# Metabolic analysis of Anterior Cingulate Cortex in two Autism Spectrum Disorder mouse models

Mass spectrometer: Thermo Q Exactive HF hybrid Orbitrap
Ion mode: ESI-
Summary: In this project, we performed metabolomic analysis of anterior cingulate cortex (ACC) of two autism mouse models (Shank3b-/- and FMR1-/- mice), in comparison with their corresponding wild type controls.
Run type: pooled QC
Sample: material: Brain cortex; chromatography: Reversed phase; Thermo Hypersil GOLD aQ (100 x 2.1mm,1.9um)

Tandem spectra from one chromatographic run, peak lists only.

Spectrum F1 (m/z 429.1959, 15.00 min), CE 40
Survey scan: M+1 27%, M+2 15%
m/z | 99.9261 | 100.9339 | 115.9210 | 115.9457 | 116.9289 | 172.9550 | 255.2339 | 381.1776 | 429.1950
int | 5 | 5 | 100 | 2 | 7 | 5 | 1 | 1 | 6

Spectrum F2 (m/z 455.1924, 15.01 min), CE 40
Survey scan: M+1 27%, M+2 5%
m/z | 59.0140 | 99.9261 | 99.9473 | 100.9262 | 100.9342 | 115.9211 | 116.9211 | 116.9292 | 125.9342 | 126.9304 | 142.9254 | 143.9329 | 144.9414 | 156.9612 | 157.9243 | 158.9203 | 172.9554 | 198.9517 | 199.9598 | 200.9675 | 255.2343 | 258.9741 | 271.9809 | 302.2947 | 455.1928
int | 3 | 75 | 1 | 2 | 2 | 23 | 1 | 7 | 2 | 38 | 9 | 3 | 1 | 1 | 1 | 13 | 1 | 4 | 2 | 3 | 2 | 2 | 1 | 1 | 100

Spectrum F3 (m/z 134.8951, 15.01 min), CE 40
m/z | 99.9262 | 117.9193 | 134.8950
int | 5 | 1 | 100

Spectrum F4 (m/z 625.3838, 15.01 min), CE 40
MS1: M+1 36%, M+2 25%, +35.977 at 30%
m/z | 73.0686 | 131.0137 | 210.9572 | 212.9366 | 228.9294 | 230.9093 | 255.2343 | 262.8250 | 353.0447 | 363.1501 | 365.1278 | 369.2448 | 381.1025 | 381.1601 | 381.2181 | 609.3492 | 625.3832
int | 1 | 2 | 6 | 3 | 1 | 2 | 2 | 1 | 1 | 32 | 9 | 2 | 2 | 100 | 2 | 2 | 21

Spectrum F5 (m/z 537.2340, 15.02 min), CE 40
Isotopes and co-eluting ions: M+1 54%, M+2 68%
m/z | 131.0147 | 132.1449 | 174.9773 | 302.2911 | 505.2114 | 519.2235 | 537.2408
int | 74 | 33 | 32 | 63 | 51 | 100 | 36

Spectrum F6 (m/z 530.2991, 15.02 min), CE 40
m/z | 99.9259 | 135.8860 | 147.8642 | 149.1095 | 174.0249 | 175.0205 | 200.8588 | 201.8591 | 302.2974
int | 10 | 8 | 8 | 8 | 100 | 33 | 8 | 17 | 18

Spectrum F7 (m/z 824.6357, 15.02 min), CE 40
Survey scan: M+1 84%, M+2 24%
m/z | 78.9593 | 139.9269 | 157.0119 | 255.2340 | 256.2380 | 302.2924 | 347.1592 | 361.7667 | 379.8508 | 824.6385
int | 14 | 11 | 12 | 65 | 17 | 32 | 12 | 12 | 13 | 100

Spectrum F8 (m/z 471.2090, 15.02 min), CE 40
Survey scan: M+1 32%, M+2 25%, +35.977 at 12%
m/z | 60.9135 | 74.9907 | 85.0787 | 129.9017 | 142.9250 | 152.1158 | 208.9769 | 210.9562 | 212.9356 | 226.9872 | 244.9983 | 255.2353 | 302.3013 | 363.1497 | 365.1288 | 381.1602 | 451.2130 | 453.2082 | 455.1748
int | 2 | 4 | 2 | 3 | 3 | 2 | 70 | 33 | 8 | 100 | 5 | 3 | 6 | 25 | 8 | 86 | 5 | 3 | 7

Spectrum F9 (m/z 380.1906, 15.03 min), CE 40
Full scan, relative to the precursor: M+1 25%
m/z | 52.9686 | 59.0140 | 96.1317 | 99.9262 | 115.9212 | 115.9447 | 116.9289 | 125.9288 | 142.9320 | 299.6850 | 302.2893 | 373.2134 | 380.1911
int | 2 | 6 | 2 | 18 | 5 | 2 | 100 | 2 | 6 | 2 | 9 | 2 | 34

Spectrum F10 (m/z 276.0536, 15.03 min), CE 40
m/z | 85.9482 | 130.0176 | 131.0142 | 144.0334 | 145.0296 | 232.0470 | 233.0431 | 258.0431 | 276.0553
int | 7 | 90 | 100 | 33 | 43 | 33 | 11 | 11 | 54

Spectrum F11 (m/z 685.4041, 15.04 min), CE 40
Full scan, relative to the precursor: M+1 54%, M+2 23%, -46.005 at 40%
m/z | 78.8731 | 207.0880 | 262.7646 | 363.1483 | 365.1291 | 381.1601 | 423.1122 | 441.1241 | 459.1424 | 625.3840
int | 6 | 5 | 6 | 32 | 10 | 100 | 9 | 9 | 6 | 59

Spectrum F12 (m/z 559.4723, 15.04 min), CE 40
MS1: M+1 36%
m/z | 77.9619 | 106.0151 | 220.8850 | 246.9796 | 255.2341 | 281.2495 | 302.2982 | 323.2393 | 559.4730
int | 5 | 6 | 6 | 6 | 81 | 85 | 13 | 6 | 100

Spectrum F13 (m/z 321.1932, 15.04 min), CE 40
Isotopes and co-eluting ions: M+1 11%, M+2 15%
m/z | 74.9909 | 76.9703 | 94.9805 | 96.9600 | 112.9732 | 134.9940 | 150.9886 | 158.8096 | 175.0211 | 199.9352 | 280.1817 | 280.7654 | 287.1508 | 289.0314 | 298.9111 | 303.1825 | 305.0608 | 305.1599 | 321.1916
int | 4 | 46 | 10 | 9 | 3 | 4 | 9 | 3 | 3 | 3 | 3 | 3 | 6 | 3 | 3 | 45 | 3 | 5 | 100

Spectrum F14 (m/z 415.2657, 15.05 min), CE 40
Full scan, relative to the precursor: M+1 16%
m/z | 77.0605 | 132.0134 | 133.0098 | 145.8148 | 167.1287 | 168.9638 | 170.9599 | 281.2136 | 281.2495 | 282.2524 | 302.2953 | 415.2653
int | 2 | 13 | 100 | 2 | 2 | 4 | 5 | 3 | 84 | 13 | 3 | 2

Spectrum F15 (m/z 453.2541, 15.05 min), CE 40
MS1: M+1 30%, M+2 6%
m/z | 59.0140 | 124.9362 | 149.0098 | 167.0208 | 180.8691 | 303.1806 | 393.2306
int | 100 | 3 | 8 | 3 | 3 | 4 | 15

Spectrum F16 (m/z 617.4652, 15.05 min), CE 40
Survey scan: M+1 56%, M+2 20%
m/z | 59.8511 | 76.8618 | 84.7184 | 96.2624 | 117.7668 | 125.4836 | 137.5134 | 281.2496 | 281.2766
int | 2 | 2 | 2 | 2 | 2 | 2 | 2 | 100 | 2

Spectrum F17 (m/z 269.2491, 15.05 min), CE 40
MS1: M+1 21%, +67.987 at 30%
m/z | 122.9734 | 269.2494
int | 3 | 100

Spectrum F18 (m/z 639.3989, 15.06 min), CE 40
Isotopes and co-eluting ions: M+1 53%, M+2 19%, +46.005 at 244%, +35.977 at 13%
m/z | 82.9810 | 224.9725 | 281.2494 | 363.1490 | 379.1439 | 395.1755 | 639.3995
int | 3 | 6 | 12 | 27 | 6 | 100 | 27

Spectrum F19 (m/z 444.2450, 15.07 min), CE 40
m/z | 89.8826 | 116.0981 | 174.9519 | 255.2337 | 281.2521 | 374.4292 | 380.3593 | 400.2027 | 444.2407
int | 7 | 7 | 6 | 10 | 7 | 8 | 7 | 9 | 100

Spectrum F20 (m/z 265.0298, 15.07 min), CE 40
m/z | 96.9605 | 131.0146 | 132.0135 | 133.0095 | 134.0092 | 221.0234 | 247.0202 | 265.0325
int | 25 | 17 | 7 | 100 | 6 | 27 | 6 | 26

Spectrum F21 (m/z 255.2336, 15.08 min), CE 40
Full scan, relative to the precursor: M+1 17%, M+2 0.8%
m/z | 255.1708 | 255.2337 | 255.3023 | 255.3129
int | 1 | 100 | 1 | 1

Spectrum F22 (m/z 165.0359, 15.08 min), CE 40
m/z | 112.0216 | 118.9248 | 137.0246 | 145.0299 | 146.0286 | 149.0099
int | 6 | 11 | 6 | 87 | 17 | 100

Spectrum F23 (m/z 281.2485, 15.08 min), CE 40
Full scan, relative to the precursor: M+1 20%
m/z | 281.1591 | 281.1711 | 281.2493 | 281.3088 | 281.3215
int | 1 | 1 | 100 | 1 | 1

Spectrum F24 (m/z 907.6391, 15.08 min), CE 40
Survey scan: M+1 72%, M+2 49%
m/z | 68.0402 | 70.8904 | 179.1941 | 197.1066 | 210.9563 | 251.0061 | 281.2498 | 297.8218 | 298.0496 | 302.2867 | 316.0446 | 363.1500 | 365.1284 | 381.1602 | 625.3827
int | 3 | 4 | 3 | 3 | 8 | 3 | 8 | 3 | 3 | 8 | 3 | 41 | 8 | 100 | 90

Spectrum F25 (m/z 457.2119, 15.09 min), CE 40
m/z | 59.0140 | 60.0499 | 89.9259 | 105.1062 | 128.0022 | 175.0236 | 281.2140 | 281.2495 | 302.3048 | 398.1977 | 401.9193 | 457.2118
int | 62 | 5 | 5 | 5 | 4 | 22 | 5 | 100 | 14 | 9 | 5 | 74

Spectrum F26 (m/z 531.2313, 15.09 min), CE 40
m/z | 66.9611 | 100.9572 | 154.8179 | 155.8694 | 164.1423 | 170.9100 | 214.8069 | 302.2899
int | 40 | 37 | 38 | 36 | 47 | 33 | 38 | 100

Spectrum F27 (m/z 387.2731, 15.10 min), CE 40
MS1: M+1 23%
m/z | 69.0285 | 104.0212 | 105.0175 | 116.9286 | 168.9307 | 210.1809 | 281.2491 | 282.2517 | 302.2866 | 343.1394
int | 5 | 10 | 100 | 22 | 4 | 4 | 78 | 6 | 8 | 8

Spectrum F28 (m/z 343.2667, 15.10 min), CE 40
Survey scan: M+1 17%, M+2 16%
m/z | 99.9264 | 173.9454 | 176.8965 | 176.9317 | 177.9035 | 265.8467 | 302.2852
int | 59 | 24 | 26 | 32 | 75 | 24 | 100

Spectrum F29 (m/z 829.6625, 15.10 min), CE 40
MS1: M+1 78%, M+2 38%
m/z | 281.2494 | 282.2531 | 302.2963 | 303.1831 | 547.4026
int | 100 | 1 | 2 | 1 | 3

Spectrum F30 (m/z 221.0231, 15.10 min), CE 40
m/z | 87.0065 | 89.0025 | 133.0110 | 177.0171 | 190.8145 | 203.0145 | 221.0238
int | 5 | 12 | 2 | 4 | 1 | 3 | 100

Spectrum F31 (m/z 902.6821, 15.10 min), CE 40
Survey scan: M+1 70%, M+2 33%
m/z | 281.2495 | 282.2527 | 377.3676 | 470.8042 | 521.3951 | 630.4709 | 730.6630 | 902.6855
int | 97 | 19 | 4 | 5 | 5 | 4 | 5 | 100

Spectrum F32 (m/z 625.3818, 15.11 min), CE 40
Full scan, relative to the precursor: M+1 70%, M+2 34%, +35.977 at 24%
m/z | 70.9403 | 152.9977 | 210.9556 | 228.9305 | 363.1494 | 365.1286 | 381.1601 | 607.3791 | 625.3836
int | 1 | 1 | 7 | 1 | 33 | 9 | 100 | 1 | 22

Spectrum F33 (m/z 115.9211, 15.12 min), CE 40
m/z | 99.9261 | 100.9262 | 115.9210
int | 39 | 1 | 100

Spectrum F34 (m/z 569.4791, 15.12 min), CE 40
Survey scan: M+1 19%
m/z | 59.0141 | 78.9595 | 118.0460 | 152.9963 | 281.2150 | 281.2494 | 525.6693 | 545.6790
int | 4 | 6 | 3 | 14 | 4 | 100 | 4 | 4

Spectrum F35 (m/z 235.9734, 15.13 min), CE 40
m/z | 57.9244 | 59.0140 | 60.0173 | 107.9263 | 152.8438 | 191.9848 | 208.9509 | 235.9734
int | 1 | 100 | 2 | 2 | 1 | 8 | 3 | 5

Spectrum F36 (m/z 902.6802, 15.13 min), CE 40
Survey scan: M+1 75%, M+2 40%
m/z | 281.2494 | 282.2537 | 302.3105 | 539.2128 | 902.6855
int | 93 | 12 | 9 | 5 | 100

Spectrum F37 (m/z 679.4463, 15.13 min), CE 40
m/z | 59.0139 | 281.2498 | 295.2838 | 302.3008 | 622.0942 | 679.4472
int | 21 | 100 | 10 | 27 | 9 | 98

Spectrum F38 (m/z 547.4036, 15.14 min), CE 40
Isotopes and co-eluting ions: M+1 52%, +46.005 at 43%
m/z | 74.9910 | 78.9592 | 93.0017 | 134.9944 | 135.0046 | 136.8492 | 136.9733 | 149.0109 | 274.6936 | 287.1511 | 294.0107 | 303.1824 | 303.2222 | 321.1933 | 377.1994 | 531.3729 | 547.4052
int | 3 | 2 | 1 | 6 | 1 | 1 | 4 | 2 | 2 | 8 | 2 | 73 | 2 | 6 | 2 | 4 | 100

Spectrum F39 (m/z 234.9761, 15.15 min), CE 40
m/z | 59.0140 | 89.9263 | 106.9289 | 148.9394 | 174.9549 | 190.9870 | 191.9865 | 207.9529 | 234.9753
int | 100 | 2 | 1 | 3 | 1 | 2 | 1 | 6 | 3

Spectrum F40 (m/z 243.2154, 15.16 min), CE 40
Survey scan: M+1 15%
m/z | 66.9944 | 75.9492 | 89.0434 | 114.8732 | 141.9288 | 142.9253 | 227.1840 | 243.2155
int | 1 | 1 | 1 | 1 | 2 | 6 | 11 | 100

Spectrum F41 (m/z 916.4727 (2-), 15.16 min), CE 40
m/z | 142.0521 | 152.9959 | 154.0511 | 179.0732 | 196.3864 | 214.2408 | 283.2649 | 290.0885 | 302.3019 | 521.1663 | 829.4789 | 916.4764 | 947.6601 | 1163.0962 | 1337.6755 | 1542.8389 | 1543.8383
int | 4 | 7 | 4 | 4 | 4 | 4 | 14 | 20 | 7 | 4 | 9 | 100 | 4 | 4 | 4 | 15 | 10

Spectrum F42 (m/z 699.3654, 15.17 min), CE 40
m/z | 62.9026 | 73.9144 | 78.9594 | 168.9142 | 241.7702 | 288.9228 | 302.2872 | 323.8020 | 395.1772 | 423.1157 | 633.3605 | 639.3949 | 699.3627
int | 12 | 16 | 22 | 15 | 14 | 15 | 60 | 16 | 18 | 19 | 16 | 23 | 100

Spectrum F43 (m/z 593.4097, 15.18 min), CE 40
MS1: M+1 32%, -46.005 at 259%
m/z | 59.9084 | 93.9610 | 198.2264 | 272.2695
int | 75 | 80 | 82 | 100

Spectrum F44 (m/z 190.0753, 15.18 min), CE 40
m/z | 54.0421 | 58.9947 | 71.9246 | 158.0488
int | 52 | 100 | 47 | 54

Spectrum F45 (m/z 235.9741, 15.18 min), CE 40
m/z | 59.0140 | 60.0172 | 78.9592 | 191.9844 | 208.9509 | 235.9741
int | 100 | 2 | 6 | 7 | 3 | 4

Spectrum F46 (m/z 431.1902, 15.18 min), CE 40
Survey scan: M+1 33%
m/z | 59.0138 | 66.9179 | 99.9262 | 101.0563 | 103.1088 | 115.9209 | 116.9289 | 142.9251 | 160.9359 | 179.8160 | 302.2976 | 343.1393 | 387.1478 | 427.1596
int | 3 | 3 | 87 | 3 | 3 | 36 | 100 | 29 | 36 | 3 | 8 | 11 | 9 | 6

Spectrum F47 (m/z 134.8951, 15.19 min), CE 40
m/z | 58.0562 | 93.0345 | 99.9262 | 120.9773 | 134.8950
int | 1 | 1 | 5 | 1 | 100

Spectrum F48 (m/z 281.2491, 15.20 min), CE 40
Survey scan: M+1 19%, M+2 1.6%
m/z | 70.3116 | 281.2493
int | 1 | 100

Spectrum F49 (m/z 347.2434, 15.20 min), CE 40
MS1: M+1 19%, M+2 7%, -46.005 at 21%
m/z | 59.0139 | 61.8920 | 67.1092 | 89.8152 | 302.2924
int | 100 | 18 | 17 | 19 | 21

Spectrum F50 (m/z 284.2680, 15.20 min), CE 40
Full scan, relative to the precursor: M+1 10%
m/z | 61.0034 | 122.0594 | 146.0846 | 199.8524 | 209.2090 | 227.0298 | 284.2682
int | 2 | 2 | 2 | 3 | 2 | 2 | 100

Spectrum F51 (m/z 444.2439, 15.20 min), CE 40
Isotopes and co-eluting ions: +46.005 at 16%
m/z | 67.0847 | 103.9145 | 116.9291 | 207.2294 | 226.9213 | 285.1455 | 302.2959 | 444.2444
int | 3 | 3 | 4 | 4 | 3 | 3 | 13 | 100
